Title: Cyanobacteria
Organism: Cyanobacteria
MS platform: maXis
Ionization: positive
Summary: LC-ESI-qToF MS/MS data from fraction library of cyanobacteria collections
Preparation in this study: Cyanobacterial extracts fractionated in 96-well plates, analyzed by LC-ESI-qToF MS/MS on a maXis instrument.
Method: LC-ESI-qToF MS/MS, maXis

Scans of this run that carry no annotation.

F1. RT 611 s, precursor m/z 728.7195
(391.2829;100);(392.2873;30);(393.2848;5);(279.1583;4);(226.9510;3);(360.3238;3);(362.9343;2);(122.0999;2);(703.4247;2);(393.3392;2);(702.1112;2);(593.8176;2)

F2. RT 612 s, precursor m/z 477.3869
(474.3530;100);(270.9755;63);(409.3636;56);(273.0791;51);(474.8131;51);(475.3073;49);(106.0941;48);(441.2645;48);(158.9624;47);(253.1424;46);(390.3025;46);(171.0609;45);(322.7855;45);(441.7654;45);(133.0839;44);(365.1952;44);(127.1152;43);(444.3118;43);(477.3822;43);(340.1550;41);(475.3404;41);(459.2757;40);(340.0816;39);(475.4011;37);(226.9535;35);(391.2739;31);(474.1095;25)

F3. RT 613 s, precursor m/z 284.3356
(266.2825;100);(237.1864;70);(244.0757;66);(86.9123;60);(93.0709;56);(210.2172;55);(267.2803;54);(122.0955;53);(271.8475;47);(267.7196;46);(99.9091;45)

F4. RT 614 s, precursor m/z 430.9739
(226.9511;100);(429.1678;27);(429.3173;25);(311.2957;22);(391.2776;21);(415.2505;11);(158.9632;11);(428.2119;10);(227.9469;10);(201.0358;9);(97.9104;9);(247.1130;9);(184.8887;9);(428.3643;9);(302.1245;9);(345.9191;9);(361.2362;9);(429.2090;8);(262.1426;8);(312.3011;8);(387.2620;8);(429.2614;7)

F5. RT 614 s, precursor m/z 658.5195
(655.3647;100);(252.8832;96);(310.1584;91);(228.1362;79);(246.1461;79);(274.1444;79);(374.1615;74);(233.0887;66);(226.9538;65);(161.0870;61);(293.1543;61);(592.8049;61);(613.2928;61);(269.1444;60);(465.3248;58);(158.9603;57);(247.1568;57);(436.3246;56);(184.8914;55);(227.2024;55);(190.9358;53);(292.1543;52);(655.9295;52);(227.9499;51);(230.9247;51);(320.8581;51);(465.2519;51);(654.6546;51)

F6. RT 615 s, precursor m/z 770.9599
(430.9132;100);(498.9017;95);(566.8885;85);(226.9509;62);(362.9280;40);(634.8754;23);(499.9006;21);(702.8649;18);(158.9631;17);(768.5260;9);(635.8794;9);(431.9148;8);(413.2729;8);(767.5272;8);(294.9341;7);(469.9311;7);(767.4518;7);(243.9473;7);(769.3695;7);(227.9522;6);(701.3907;6);(768.4577;6);(500.8987;6);(768.5978;5);(401.9373;5);(428.2820;5);(769.4589;5);(363.9372;4)

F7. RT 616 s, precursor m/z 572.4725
(569.3124;100);(400.2480;88);(202.1228;74);(248.1266;51);(570.3189;50);(460.2620;48);(401.2548;42);(288.1193;36);(368.1142;34);(249.1317;32);(404.9275;32);(266.1353;31);(317.1741;30);(447.1859;30);(512.3632;28);(540.0865;27);(461.2735;26);(536.3105;26);(366.9393;25);(349.1912;25);(569.9544;24);(185.1460;23);(232.1360;23);(230.1137;23);(513.3641;23);(569.4415;22);(137.0594;22);(175.1068;22)

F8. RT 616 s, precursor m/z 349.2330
(160.1314;100);(306.3207;46);(307.2582;46);(318.1730;43);(262.1815;42);(347.1313;41);(302.1766;37);(307.1461;35);(347.2509;35);(289.1818;34)

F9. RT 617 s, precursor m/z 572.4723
(202.1221;100);(248.1287;100);(400.2443;94);(569.3095;91);(460.2697;59);(288.1280;53);(570.3248;45);(175.1117;41);(348.1414;38);(220.1333;35);(249.1348;32);(569.4106;30);(458.2229;30);(461.2641;28);(349.1449;26);(177.1293;25);(512.3665;25);(160.0885;25);(306.8920;25);(268.1466;24);(561.7751;24);(192.1339;22);(122.0948;22);(203.1119;22);(503.2950;22);(289.1208;21);(541.8080;21);(513.3834;21)

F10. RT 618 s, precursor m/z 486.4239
(131.0056;100);(419.2340;100);(330.2863;98);(447.2489;98);(483.3194;90);(319.1426;87);(484.3639;85);(305.2941;83);(458.2489;83);(303.1077;81);(362.9138;81);(158.9601;77);(265.9647;77);(149.1149;75);(428.2904;75);(484.2803;75);(173.0578;73);(442.3055;71);(483.3561;71);(483.2606;69);(395.2124;67);(374.2279;65)

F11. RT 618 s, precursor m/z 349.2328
(347.1816;100);(244.9502;64);(347.1288;60);(349.2372;49);(265.9614;46);(347.2343;42);(281.9061;39);(204.1513;37);(347.2863;37);(227.2056;36);(347.3456;33)

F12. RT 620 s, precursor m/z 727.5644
(343.2016;100);(226.9531;94);(725.4279;66);(685.4500;61);(191.1151;52);(220.9393;52);(508.1532;51);(287.1899;50);(362.9146;50);(147.1198;48);(691.9221;46);(555.3279;45);(186.0898;42);(216.9205;41);(267.1250;41);(444.3510;41);(288.9190;40);(313.1747;40);(473.1363;40);(320.8729;39);(661.4877;39);(724.6951;39);(158.9628;38);(379.2502;38);(311.3076;37);(456.8449;37);(593.9068;37);(727.5669;37)
